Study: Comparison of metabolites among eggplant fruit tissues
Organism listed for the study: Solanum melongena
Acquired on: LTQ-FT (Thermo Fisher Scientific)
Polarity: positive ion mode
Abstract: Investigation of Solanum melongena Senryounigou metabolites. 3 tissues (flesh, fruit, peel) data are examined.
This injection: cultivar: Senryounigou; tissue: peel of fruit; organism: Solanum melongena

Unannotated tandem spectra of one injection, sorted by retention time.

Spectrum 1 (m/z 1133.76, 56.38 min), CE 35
{"msms": [[1101.55, 100], [1102.50, 46]]}

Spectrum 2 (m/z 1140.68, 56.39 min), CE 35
{"msms": [[1081.67, 100], [1082.71, 56], [1083.65, 22], [1084.77, 8], [1121.64, 36], [1122.61, 20], [1123.75, 10]]}

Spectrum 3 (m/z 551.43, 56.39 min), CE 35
{"msms": [[175.26, 25], [183.17, 24], [185.15, 29], [197.20, 21], [209.33, 24], [223.24, 25], [265.15, 30], [277.41, 24], [345.47, 24], [375.43, 24], [411.47, 26], [429.48, 41], [533.45, 100], [534.57, 38]]}

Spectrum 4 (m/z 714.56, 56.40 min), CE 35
{"msms": [[534.34, 20], [696.41, 100]]}

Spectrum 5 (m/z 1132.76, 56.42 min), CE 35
{"msms": [[1043.35, 5], [1101.42, 100], [1102.41, 7]]}

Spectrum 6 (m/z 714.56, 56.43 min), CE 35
{"msms": [[534.41, 15], [696.44, 100]]}

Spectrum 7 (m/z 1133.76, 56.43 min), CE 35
{"msms": [[1101.51, 100], [1102.52, 43]]}

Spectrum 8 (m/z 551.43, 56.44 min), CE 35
{"msms": [[175.25, 29], [211.24, 26], [223.32, 36], [237.36, 27], [241.37, 27], [324.39, 38], [345.26, 51], [397.38, 29], [398.29, 28], [411.31, 53], [459.41, 27], [477.38, 28], [495.37, 33], [533.46, 100]]}

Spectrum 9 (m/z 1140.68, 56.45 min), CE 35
{"msms": [[1010.58, 5], [1081.60, 100], [1082.64, 53], [1083.69, 23], [1084.74, 6], [1121.62, 32], [1122.63, 24], [1123.67, 9]]}

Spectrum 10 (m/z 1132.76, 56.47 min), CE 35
{"msms": [[1101.47, 100]]}

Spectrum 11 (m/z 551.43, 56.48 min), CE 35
{"msms": [[175.18, 15], [187.28, 17], [215.20, 17], [293.41, 15], [345.32, 25], [349.50, 17], [359.43, 17], [399.35, 15], [429.51, 30], [459.46, 16], [477.38, 15], [495.44, 37], [533.52, 100], [534.52, 23]]}

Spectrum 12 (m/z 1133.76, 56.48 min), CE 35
{"msms": [[1101.57, 100], [1102.50, 50]]}

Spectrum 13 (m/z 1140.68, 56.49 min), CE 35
{"msms": [[1010.58, 5], [1053.67, 5], [1080.92, 4], [1081.66, 100], [1082.69, 58], [1083.66, 21], [1084.71, 6], [1121.70, 37], [1122.66, 24], [1123.72, 6]]}

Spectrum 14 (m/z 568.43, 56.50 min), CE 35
{"msms": [[173.30, 10], [185.17, 14], [195.18, 10], [197.30, 15], [209.23, 14], [211.21, 12], [323.41, 13], [338.21, 91], [339.20, 26], [430.49, 22], [476.36, 100], [477.26, 20], [541.53, 26], [549.41, 19]]}

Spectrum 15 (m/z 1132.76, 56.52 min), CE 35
{"msms": [[1043.55, 5], [1101.42, 100], [1102.39, 5]]}

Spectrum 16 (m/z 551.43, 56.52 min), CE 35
{"msms": [[175.19, 26], [185.13, 24], [197.30, 23], [209.18, 22], [213.29, 23], [223.25, 37], [225.16, 23], [265.38, 24], [345.38, 44], [411.51, 29], [429.35, 38], [495.41, 34], [533.53, 100], [534.64, 28]]}

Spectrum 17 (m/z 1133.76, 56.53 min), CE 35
{"msms": [[1101.45, 100], [1102.49, 53]]}

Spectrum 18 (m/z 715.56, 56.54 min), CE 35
{"msms": [[534.44, 14], [535.48, 6], [696.36, 100], [697.49, 35]]}

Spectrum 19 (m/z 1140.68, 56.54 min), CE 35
{"msms": [[1010.75, 5], [1053.75, 4], [1081.62, 100], [1082.68, 56], [1083.71, 18], [1084.69, 5], [1121.71, 33], [1122.73, 21], [1123.67, 8]]}

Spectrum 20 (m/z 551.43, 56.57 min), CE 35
{"msms": [[175.20, 26], [183.09, 25], [209.29, 26], [211.26, 34], [265.08, 24], [283.28, 26], [337.19, 25], [345.37, 38], [411.47, 41], [429.48, 58], [459.34, 28], [495.58, 50], [533.46, 100], [534.41, 25]]}

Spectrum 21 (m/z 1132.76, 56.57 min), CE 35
{"msms": [[1101.45, 100]]}

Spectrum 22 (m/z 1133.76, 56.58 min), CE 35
{"msms": [[1043.45, 4], [1101.48, 100], [1102.48, 45]]}

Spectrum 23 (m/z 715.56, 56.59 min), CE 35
{"msms": [[534.43, 17], [535.51, 6], [696.39, 100], [697.42, 36]]}

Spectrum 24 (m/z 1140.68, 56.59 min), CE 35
{"msms": [[1081.67, 100], [1082.66, 59], [1083.66, 26], [1084.69, 6], [1121.60, 39], [1122.74, 19], [1123.75, 6]]}

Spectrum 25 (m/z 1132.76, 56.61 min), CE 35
{"msms": [[1043.66, 5], [1101.44, 100], [1102.57, 4]]}

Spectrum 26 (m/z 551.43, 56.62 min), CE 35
{"msms": [[178.07, 25], [183.12, 34], [187.30, 22], [221.22, 31], [249.26, 28], [302.36, 22], [324.32, 51], [345.36, 47], [385.08, 30], [429.46, 52], [471.59, 37], [495.44, 30], [533.35, 100], [534.67, 34]]}

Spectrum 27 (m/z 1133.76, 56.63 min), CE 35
{"msms": [[1043.61, 4], [1101.47, 100], [1102.53, 47]]}

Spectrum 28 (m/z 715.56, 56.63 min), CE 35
{"msms": [[534.41, 14], [696.38, 100], [697.46, 36]]}

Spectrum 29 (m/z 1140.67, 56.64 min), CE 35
{"msms": [[1010.65, 5], [1081.64, 100], [1082.64, 58], [1083.65, 23], [1084.63, 5], [1121.68, 36], [1122.70, 22], [1123.68, 7]]}

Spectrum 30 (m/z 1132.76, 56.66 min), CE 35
{"msms": [[1043.40, 5], [1101.49, 100]]}

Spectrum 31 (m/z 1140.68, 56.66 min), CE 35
{"msms": [[1010.53, 4], [1053.61, 4], [1081.68, 100], [1082.67, 57], [1083.65, 23], [1084.69, 7], [1121.65, 44], [1122.66, 23], [1123.72, 9]]}

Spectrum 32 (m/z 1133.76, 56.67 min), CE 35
{"msms": [[1101.48, 100], [1102.49, 42]]}

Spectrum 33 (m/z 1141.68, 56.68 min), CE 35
{"msms": [[1010.62, 5], [1081.64, 100], [1082.63, 58], [1083.68, 25], [1084.58, 5], [1121.71, 36], [1122.70, 20], [1123.70, 9]]}

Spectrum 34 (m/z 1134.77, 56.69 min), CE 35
{"msms": [[1101.49, 95], [1102.51, 100], [1103.62, 19]]}

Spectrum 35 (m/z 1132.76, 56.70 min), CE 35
{"msms": [[1043.68, 4], [1101.44, 100]]}

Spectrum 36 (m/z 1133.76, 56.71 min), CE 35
{"msms": [[1101.51, 100], [1102.47, 51]]}

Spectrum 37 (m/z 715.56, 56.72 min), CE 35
{"msms": [[534.39, 15], [535.40, 6], [552.06, 4], [696.40, 100], [697.42, 39]]}

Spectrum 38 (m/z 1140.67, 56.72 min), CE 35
{"msms": [[1010.65, 6], [1081.64, 100], [1082.67, 57], [1083.62, 27], [1084.68, 6], [1121.70, 33], [1122.67, 28], [1123.62, 11]]}

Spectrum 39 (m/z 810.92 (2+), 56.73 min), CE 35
{"msms": [[666.08, 15], [680.08, 59], [680.97, 13], [722.42, 9], [723.14, 10], [736.67, 100], [737.64, 19], [787.94, 9], [788.63, 12], [793.23, 10], [1065.48, 10], [1164.64, 19], [1165.60, 13], [1221.67, 11]]}

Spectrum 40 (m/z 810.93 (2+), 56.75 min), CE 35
{"msms": [[665.91, 9], [666.61, 12], [680.12, 66], [681.15, 13], [722.64, 15], [727.73, 8], [736.66, 100], [737.59, 27], [788.11, 15], [1065.57, 14], [1066.57, 8], [1164.57, 20], [1165.50, 15], [1221.62, 12]]}

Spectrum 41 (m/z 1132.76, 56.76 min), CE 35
{"msms": [[1101.46, 100], [1102.58, 7]]}

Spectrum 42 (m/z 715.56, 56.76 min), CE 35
{"msms": [[534.41, 14], [535.43, 6], [696.42, 100], [697.44, 42]]}

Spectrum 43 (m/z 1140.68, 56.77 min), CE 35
{"msms": [[1010.59, 5], [1053.56, 4], [1081.63, 100], [1082.68, 58], [1083.70, 20], [1084.69, 5], [1121.67, 32], [1122.62, 21], [1123.72, 10]]}

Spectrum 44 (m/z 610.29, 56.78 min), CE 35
{"msms": [[174.15, 5], [195.16, 14], [236.15, 9], [365.24, 11], [366.30, 5], [368.29, 11], [397.26, 100], [398.33, 25], [399.39, 6], [436.12, 12], [448.26, 97], [449.35, 22], [577.33, 19], [578.37, 9]]}

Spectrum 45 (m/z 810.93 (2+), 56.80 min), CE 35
{"msms": [[665.86, 9], [666.60, 9], [680.07, 53], [681.16, 11], [722.38, 9], [723.12, 10], [736.66, 100], [737.58, 19], [788.15, 15], [1065.53, 7], [1164.58, 16], [1165.58, 9], [1221.60, 8], [1222.59, 6]]}

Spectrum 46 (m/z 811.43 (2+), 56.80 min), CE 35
{"msms": [[666.13, 22], [667.13, 7], [680.11, 59], [681.16, 18], [722.67, 14], [736.65, 100], [737.60, 26], [788.30, 20], [793.18, 7], [1065.51, 9], [1164.57, 18], [1165.61, 13], [1221.68, 6], [1222.62, 6]]}

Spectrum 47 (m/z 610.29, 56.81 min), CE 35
{"msms": [[195.18, 15], [236.18, 7], [365.25, 11], [366.25, 5], [368.32, 9], [397.28, 98], [398.30, 23], [399.25, 4], [436.24, 14], [448.27, 100], [449.35, 24], [450.33, 5], [577.31, 23], [578.39, 9]]}

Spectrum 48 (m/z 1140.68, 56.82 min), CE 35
{"msms": [[1081.70, 100], [1082.71, 56], [1083.68, 23], [1084.63, 7], [1121.69, 49], [1122.68, 25], [1123.62, 9]]}

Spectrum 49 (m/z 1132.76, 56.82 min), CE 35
{"msms": [[665.43, 5], [1100.90, 9], [1101.60, 100], [1102.71, 5]]}

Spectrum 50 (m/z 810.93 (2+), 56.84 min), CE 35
{"msms": [[666.16, 34], [680.07, 91], [681.07, 20], [722.63, 25], [736.37, 94], [737.08, 100], [788.06, 19], [793.66, 16], [1065.52, 19], [1066.48, 9], [1164.57, 34], [1165.62, 17], [1221.74, 15], [1222.66, 12]]}

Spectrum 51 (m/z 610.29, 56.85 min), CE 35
{"msms": [[195.12, 17], [236.15, 7], [365.24, 12], [366.23, 4], [368.22, 13], [397.19, 100], [398.26, 26], [435.82, 4], [436.44, 10], [448.29, 98], [449.32, 24], [577.36, 26], [578.43, 8]]}

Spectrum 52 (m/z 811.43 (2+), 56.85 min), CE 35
{"msms": [[665.83, 9], [666.60, 11], [680.11, 51], [681.08, 10], [722.40, 7], [723.13, 7], [736.68, 100], [737.67, 12], [788.17, 16], [1065.53, 8], [1164.65, 15], [1165.51, 10], [1221.60, 7], [1222.68, 5]]}

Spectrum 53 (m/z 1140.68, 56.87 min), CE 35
{"msms": [[1010.52, 4], [1081.63, 100], [1082.60, 57], [1083.69, 18], [1084.59, 4], [1121.68, 39], [1122.74, 20], [1123.74, 13], [1124.57, 6]]}

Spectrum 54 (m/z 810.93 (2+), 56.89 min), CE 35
{"msms": [[666.11, 17], [680.11, 60], [681.22, 11], [722.61, 16], [736.64, 100], [737.58, 21], [788.04, 13], [789.05, 7], [793.31, 6], [1065.53, 8], [1164.62, 20], [1165.58, 11], [1221.63, 7], [1222.70, 7]]}

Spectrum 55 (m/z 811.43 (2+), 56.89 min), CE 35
{"msms": [[666.12, 18], [680.12, 61], [681.16, 12], [722.40, 10], [723.14, 12], [727.93, 9], [736.64, 100], [737.56, 22], [788.15, 18], [793.27, 8], [1066.56, 7], [1164.65, 20], [1165.60, 11], [1221.65, 8]]}

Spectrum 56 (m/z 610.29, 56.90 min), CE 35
{"msms": [[195.17, 14], [236.29, 7], [365.18, 12], [366.33, 4], [368.32, 8], [397.26, 100], [398.32, 22], [436.22, 11], [448.23, 94], [449.24, 24], [450.39, 4], [577.29, 22], [578.37, 7]]}

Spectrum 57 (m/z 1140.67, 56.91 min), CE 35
{"msms": [[1011.63, 5], [1081.63, 100], [1082.65, 52], [1083.74, 19], [1121.68, 34], [1122.67, 21], [1123.73, 9]]}

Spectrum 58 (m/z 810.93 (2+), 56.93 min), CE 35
{"msms": [[666.13, 20], [680.11, 60], [681.01, 10], [722.72, 20], [736.64, 100], [737.62, 23], [788.14, 24], [793.28, 8], [1065.54, 10], [1066.55, 6], [1164.57, 23], [1165.53, 10], [1221.66, 10], [1222.59, 9]]}

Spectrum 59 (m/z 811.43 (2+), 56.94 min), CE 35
{"msms": [[665.84, 10], [666.55, 9], [679.92, 36], [680.64, 37], [723.10, 10], [727.71, 8], [736.61, 100], [737.48, 13], [788.04, 15], [793.62, 8], [1065.53, 9], [1164.58, 18], [1165.59, 12], [1221.61, 11]]}

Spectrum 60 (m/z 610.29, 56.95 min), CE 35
{"msms": [[195.14, 17], [236.13, 8], [365.27, 10], [366.38, 5], [368.37, 10], [397.28, 100], [398.35, 25], [436.11, 12], [448.29, 98], [449.31, 25], [577.30, 25], [578.42, 6]]}

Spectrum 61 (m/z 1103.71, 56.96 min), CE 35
{"msms": [[339.25, 7], [485.43, 12], [486.36, 10], [607.38, 12], [647.45, 12], [665.34, 100], [666.34, 42], [667.38, 12], [892.36, 12], [893.33, 8], [1043.44, 29], [1044.49, 17], [1083.70, 20], [1084.78, 15]]}

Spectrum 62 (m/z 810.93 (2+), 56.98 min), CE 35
{"msms": [[666.11, 14], [680.10, 58], [681.12, 11], [722.71, 16], [727.96, 7], [736.62, 100], [737.64, 19], [787.91, 8], [788.61, 13], [793.64, 7], [1065.51, 7], [1164.58, 20], [1165.57, 10], [1221.64, 7]]}

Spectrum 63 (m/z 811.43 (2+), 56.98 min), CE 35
{"msms": [[666.21, 15], [679.85, 32], [680.53, 30], [722.58, 15], [723.54, 5], [736.69, 100], [737.66, 18], [788.21, 18], [793.21, 7], [1065.49, 8], [1164.61, 14], [1165.59, 14], [1221.60, 8], [1222.63, 7]]}

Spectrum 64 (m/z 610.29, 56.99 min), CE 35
{"msms": [[195.20, 12], [224.27, 4], [236.18, 8], [365.27, 12], [366.36, 4], [368.27, 9], [397.26, 100], [398.29, 22], [436.19, 16], [448.28, 92], [449.27, 24], [577.28, 22], [578.37, 9]]}

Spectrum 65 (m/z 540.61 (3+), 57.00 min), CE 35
{"msms": [[491.37, 15], [497.67, 7], [509.78, 14], [525.79, 8], [680.07, 9], [736.42, 100], [737.14, 91], [738.13, 5]]}
